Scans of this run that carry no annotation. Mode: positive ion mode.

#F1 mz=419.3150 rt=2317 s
Peak m/z	71.032	85.052	113.018	127.026	141.053	148.937	261.049	275.073	289.145	293.127	307.176	401.359
int	9	22	8	77	11	10	15	100	10	39	3	4

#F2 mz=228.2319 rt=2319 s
Peak m/z	88.037	102.076	115.015	128.040	128.993	139.026	151.133	167.105	168.064	170.055	175.016	193.173	210.170	211.126
int	12	8	17	13	10	8	23	9	9	13	8	42	100	67

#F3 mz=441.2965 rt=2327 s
Peak m/z	177.206	301.201	315.212	316.363	345.234	349.277	381.296	382.160	383.012	395.337	405.414	413.298	423.492	424.406
int	7	18	100	13	9	8	15	7	9	7	10	12	75	30

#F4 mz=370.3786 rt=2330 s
Peak m/z	109.101	116.968	128.954	192.898	195.036	268.952	300.322	310.997	352.357
int	3	25	5	3	100	6	4	4	47

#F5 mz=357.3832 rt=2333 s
Peak m/z	128.954	147.900	267.014	269.214	299.866	312.320	342.112
int	100	66	67	67	83	89	74

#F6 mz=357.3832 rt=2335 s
Peak m/z	130.900	135.020	161.103	231.099	269.204	275.177	299.250	311.301	315.285	327.180	329.260	339.333	340.175	341.201
int	9	17	26	18	13	12	14	19	14	15	12	100	11	14

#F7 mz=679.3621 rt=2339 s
Peak m/z	217.177	323.133	373.353	397.209	499.534	509.361	542.467	545.853	563.708	621.429	643.615	661.357	662.599	663.291
int	21	13	13	15	14	16	22	16	14	23	30	100	93	18

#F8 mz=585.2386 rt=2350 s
Peak m/z	211.129	340.082	566.600	568.150
int	28	15	3	100

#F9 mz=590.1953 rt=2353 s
Peak m/z	338.355	479.316	486.315	505.260	517.503	526.929	527.589	530.556	552.410	554.251	555.632	571.581	572.484	573.429
int	7	9	12	13	11	7	16	14	18	12	12	40	50	100

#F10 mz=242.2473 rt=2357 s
Peak m/z	88.017	98.074	144.047	175.151	182.064	183.180	199.042	200.987	206.180	207.088	213.099	222.096	224.189	225.224
int	12	10	6	8	27	5	10	11	31	30	4	16	69	100

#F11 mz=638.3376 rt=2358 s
Peak m/z	526.269	581.329	582.300	620.493	621.474	629.748
int	3	19	100	7	12	4

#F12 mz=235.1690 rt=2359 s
Peak m/z	95.034	125.107	128.891	134.986	137.135	149.104	152.045	167.059	178.034	179.048	193.057	207.076	217.103	218.061
int	10	11	19	9	19	14	6	6	9	24	47	18	100	7

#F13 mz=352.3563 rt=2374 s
Peak m/z	107.091	121.087	180.178	181.152	220.189	221.226	240.277	254.318	255.257	294.324	316.330	334.350	335.381	344.372
int	5	5	6	5	5	6	5	10	5	23	7	34	100	7

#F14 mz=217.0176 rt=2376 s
Peak m/z	110.938	125.018	128.967	129.938	155.047	157.062	157.924	173.054	175.083	199.110	200.027
int	12	5	24	8	100	88	15	57	3	65	12

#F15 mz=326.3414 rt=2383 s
Peak m/z	124.038	171.196	175.004	209.033	214.111	251.028	253.262	255.242	267.329	268.254	280.323	290.276	308.273	309.208
int	5	5	13	7	11	75	7	7	13	6	7	22	100	21

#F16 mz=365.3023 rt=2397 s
Peak m/z	109.082	125.138	137.034	165.203	207.258	227.120	239.191	281.047	305.271	307.328	329.365	330.396	347.215	348.326
int	11	13	9	8	9	11	8	12	14	17	14	23	100	83

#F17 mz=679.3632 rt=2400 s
Peak m/z	184.022	473.850	480.360	561.464	581.667	605.525	621.547	623.310	624.581	635.340	657.952	660.746	661.828	662.621
int	15	12	11	17	32	12	37	27	14	21	12	23	65	100

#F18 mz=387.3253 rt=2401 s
Peak m/z	148.993	177.051	201.082	202.088	203.097	219.107	233.083	243.149	303.057	329.691	331.236	352.356	369.431	370.328
int	13	12	100	14	13	23	11	13	19	13	18	37	63	38

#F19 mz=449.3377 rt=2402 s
Peak m/z	123.033	232.248	244.236	309.201	321.340	337.228	345.191	347.363	373.408	389.409	393.259	403.377	421.442	431.472
int	6	6	7	7	6	7	6	11	13	20	100	11	13	97

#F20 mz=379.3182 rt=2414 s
Peak m/z	123.123	155.078	193.117	207.180	211.195	225.219	267.334	277.300	295.351	319.193	329.373	334.904	361.387	370.807
int	6	7	6	11	7	6	6	6	7	11	11	6	100	16

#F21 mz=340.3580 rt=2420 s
Peak m/z	95.116	97.116	109.114	123.063	248.282	265.206	266.273	267.272	268.244	285.351	286.285	322.364	323.397	340.354
int	6	9	4	4	8	4	18	16	78	20	100	7	7	48

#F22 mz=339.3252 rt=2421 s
Peak m/z	95.085	97.101	109.101	111.117	123.117	135.117	137.132	151.148	247.242	249.258	265.253	267.268	285.279	339.323
int	29	18	23	12	15	4	9	4	4	5	4	24	83	100

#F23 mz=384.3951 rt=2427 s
Peak m/z	102.960	131.031	132.966	175.126	310.367	323.326	324.392	327.160	337.310	338.384	354.350	364.793	366.398	367.383
int	9	7	8	17	24	100	9	7	16	23	8	8	96	38

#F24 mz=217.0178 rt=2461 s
Peak m/z	129.023	130.050	135.083	157.123	158.005	173.199	176.026	189.116	199.147
int	3	13	4	35	3	56	4	4	100

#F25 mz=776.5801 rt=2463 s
Peak m/z	183.991	577.622	591.681	614.632	700.058	758.608	759.700
int	100	20	22	6	3	71	4

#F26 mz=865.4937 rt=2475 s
Peak m/z	463.290	464.263	481.331	509.264	510.300	527.284	847.599
int	49	8	5	100	11	7	7

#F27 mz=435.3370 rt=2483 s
Peak m/z	85.087	127.068	128.122	141.016	142.056	171.199	276.269	277.239	290.276	291.235	294.220	295.194	323.021	417.387
int	45	54	29	24	37	26	47	29	36	33	29	38	32	100

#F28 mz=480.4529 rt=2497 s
Peak m/z	107.056	123.116	125.878	170.156	174.149	180.794	236.026	247.835	322.320	359.109	361.338	371.031	406.865	463.221
int	30	48	38	34	100	37	29	30	37	31	36	33	40	52

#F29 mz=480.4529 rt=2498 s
Peak m/z	281.274	380.427	395.345	407.501	408.434	418.698	423.341	434.413	435.484	437.450	445.531	462.442	463.396	472.135
int	6	4	7	6	7	4	6	10	57	4	8	57	100	9

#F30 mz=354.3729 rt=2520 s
Peak m/z	103.021	123.130	175.098	186.827	254.297	267.077	270.227	294.267	295.304	298.339	310.349	319.379	322.275	346.349
int	100	8	65	6	5	11	11	12	31	5	5	26	13	7

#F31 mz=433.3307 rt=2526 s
Peak m/z	85.046	99.054	127.019	141.030	148.927	275.069	289.085	293.128	307.164
int	43	19	66	75	8	86	100	27	25

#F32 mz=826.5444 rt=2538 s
Peak m/z	184.073	192.857	222.014	312.878	313.375	349.361	404.303	411.384	441.239	498.150	506.800	602.458	605.548	627.533
int	100	6	51	8	7	6	7	6	7	7	7	6	17	18

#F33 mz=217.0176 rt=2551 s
Peak m/z	83.054	109.091	110.926	114.957	124.037	129.962	133.119	147.139	155.111	161.198	173.100	175.195	189.192	199.121
int	6	5	15	8	7	6	10	7	61	13	100	15	11	82

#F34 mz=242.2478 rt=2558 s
Peak m/z	98.117	131.166	139.061	164.176	181.213	182.194	186.160	187.153	189.148	200.155	206.151	207.244	224.265	225.260
int	8	7	9	16	9	29	32	25	9	20	31	33	100	90

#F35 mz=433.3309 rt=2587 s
Peak m/z	85.109	99.034	126.993	141.010	148.913	275.057	289.066	293.124	307.125	415.336
int	35	18	59	73	17	100	90	24	25	4

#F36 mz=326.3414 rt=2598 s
Peak m/z	123.041	175.022	177.150	179.069	184.963	242.128	251.061	265.987	267.163	294.157	298.296	308.275	309.197	318.278
int	6	9	6	6	6	7	100	7	14	8	6	52	25	5

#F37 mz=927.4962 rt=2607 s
Peak m/z	286.964	663.611	671.428	842.535	909.765
int	100	10	6	13	4

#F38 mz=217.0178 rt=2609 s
Peak m/z	98.996	111.057	130.030	133.088	155.074	157.127	157.949	173.075	176.056	199.103
int	3	7	5	4	77	17	5	95	7	100

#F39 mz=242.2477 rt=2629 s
Peak m/z	111.902	128.047	151.944	155.118	156.999	166.181	171.196	175.154	197.202	207.187	207.938	212.163	224.100	225.064
int	4	15	7	4	10	5	4	4	16	17	18	7	100	51

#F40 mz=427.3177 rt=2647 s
Peak m/z	111.040	128.909	185.001	203.162	217.110	269.125	287.216	309.241	313.254	314.322	315.339	353.362	409.446	410.438
int	10	13	16	7	5	100	18	5	5	9	28	5	51	13

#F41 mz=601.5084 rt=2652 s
Peak m/z	203.219	270.275	313.278	314.287	315.303	583.614
int	6	7	57	100	58	14

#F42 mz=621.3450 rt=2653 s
Peak m/z	161.096	173.036	223.052	225.067	229.099	239.083	275.060	279.114	281.130	337.193	415.180	433.154	453.122	621.348
int	15	13	11	52	38	56	7	8	10	18	81	9	7	100

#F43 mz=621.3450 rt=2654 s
Peak m/z	161.014	225.023	229.075	239.004	241.112	271.177	295.203	335.181	337.188	415.208	416.223	509.327	565.347	566.411
int	5	16	12	16	6	11	6	15	19	100	13	22	79	9

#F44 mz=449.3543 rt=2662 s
Peak m/z	85.059	86.123	99.119	141.048	142.148	143.134	166.980	289.251	290.154	291.229	307.256	308.209	309.209	431.468
int	35	14	19	60	47	13	11	17	43	41	28	87	100	54

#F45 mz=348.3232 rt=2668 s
Peak m/z	206.980	280.974	286.768	332.881	348.325
int	6	5	5	5	100

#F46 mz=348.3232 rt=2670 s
Peak m/z	124.083	150.096	166.081	180.183	241.175	242.999	247.255	279.186	304.228	313.167	320.346	330.212	331.293	332.160
int	7	7	9	8	9	8	9	8	12	15	7	100	57	19

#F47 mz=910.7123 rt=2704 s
Peak m/z	282.999	284.067	285.089	628.109	628.990	647.658	648.642	649.905	650.722	711.855	767.691	791.675	826.502	893.861
int	16	14	19	22	19	21	64	27	100	13	12	13	14	18

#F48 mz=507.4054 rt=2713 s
Peak m/z	224.923	270.932	387.379	409.270	433.441	447.373	448.356	471.534	472.566	477.526	489.529	490.400	495.468	499.007
int	10	7	9	8	6	14	11	7	6	9	100	12	6	8

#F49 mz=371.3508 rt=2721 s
Peak m/z	116.968	171.116	195.036	196.040	268.949	310.996	329.008
int	19	4	100	5	7	5	4

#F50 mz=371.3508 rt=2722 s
Peak m/z	128.970	147.048	171.061	195.022	241.214	245.300	259.213	281.332	299.366	313.116	329.115	353.375	355.156	356.188
int	18	10	6	8	13	6	37	5	24	6	33	100	49	11

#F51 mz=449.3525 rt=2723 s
Peak m/z	149.023	150.027	151.028	202.065	229.158	229.899	246.983	262.907	265.868	315.092	368.009	393.287	416.770	432.518
int	100	81	27	5	6	6	6	6	6	7	5	5	6	6

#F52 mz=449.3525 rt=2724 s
Peak m/z	85.037	86.027	99.026	100.043	141.016	142.027	143.042	289.199	290.121	291.115	307.178	308.163	309.152	431.411
int	38	17	30	14	100	77	17	34	73	87	14	50	58	10

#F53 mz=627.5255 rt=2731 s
Peak m/z	203.138	266.230	269.187	270.272	271.195	314.358	339.274	340.253	341.270	469.520	569.398	609.464
int	4	4	4	9	4	9	58	100	77	5	5	8

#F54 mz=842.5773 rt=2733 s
Peak m/z	262.233	487.359	500.685	505.364	518.540	622.462	657.633	662.528	680.617	700.604	779.627	782.575	783.558	824.773
int	49	71	22	26	23	23	91	54	69	100	27	36	47	89

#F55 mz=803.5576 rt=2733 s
Peak m/z	184.073	219.174	220.178	221.181
int	34	100	73	16

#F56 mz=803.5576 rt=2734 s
Peak m/z	203.060	204.089	219.101	220.097	221.079	729.632	730.477	784.827	785.861	786.578
int	6	5	100	73	18	4	8	3	12	30

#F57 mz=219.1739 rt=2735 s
Peak m/z	120.991	135.095	145.030	149.163	163.134	175.133	177.089	178.092	201.143	202.127	203.237	204.060
int	4	12	23	47	13	7	15	8	27	8	100	4

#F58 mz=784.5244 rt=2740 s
Peak m/z	120.966	146.982	184.073	203.143	219.174	220.178	261.169	325.275	346.176	445.234	446.233	459.250	460.252
int	5	5	100	3	21	12	4	3	4	3	3	4	3

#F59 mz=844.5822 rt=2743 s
Peak m/z	264.265	418.047	464.341	488.326	501.771	502.600	520.626	659.724	672.607	701.684	724.570	785.567	786.743	826.568
int	31	9	17	6	8	29	24	100	46	6	16	13	9	8

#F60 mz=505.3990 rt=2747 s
Peak m/z	123.090	266.184	282.217	355.384	402.881	407.784	428.186	432.483	447.456	449.831	469.543	487.583	488.501	489.353
int	11	6	10	8	7	10	17	4	27	20	11	100	60	10

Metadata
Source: Homo sapiens
Acquired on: LTQ Orbitrap Velos
Preparation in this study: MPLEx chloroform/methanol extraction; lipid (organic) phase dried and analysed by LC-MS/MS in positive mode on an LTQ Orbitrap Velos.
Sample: time: 12 hours; material: Calu-3 2B4 cells; treatment: MERS-CoV expressing RFP infection; method: lipidomics, positive mode
Title: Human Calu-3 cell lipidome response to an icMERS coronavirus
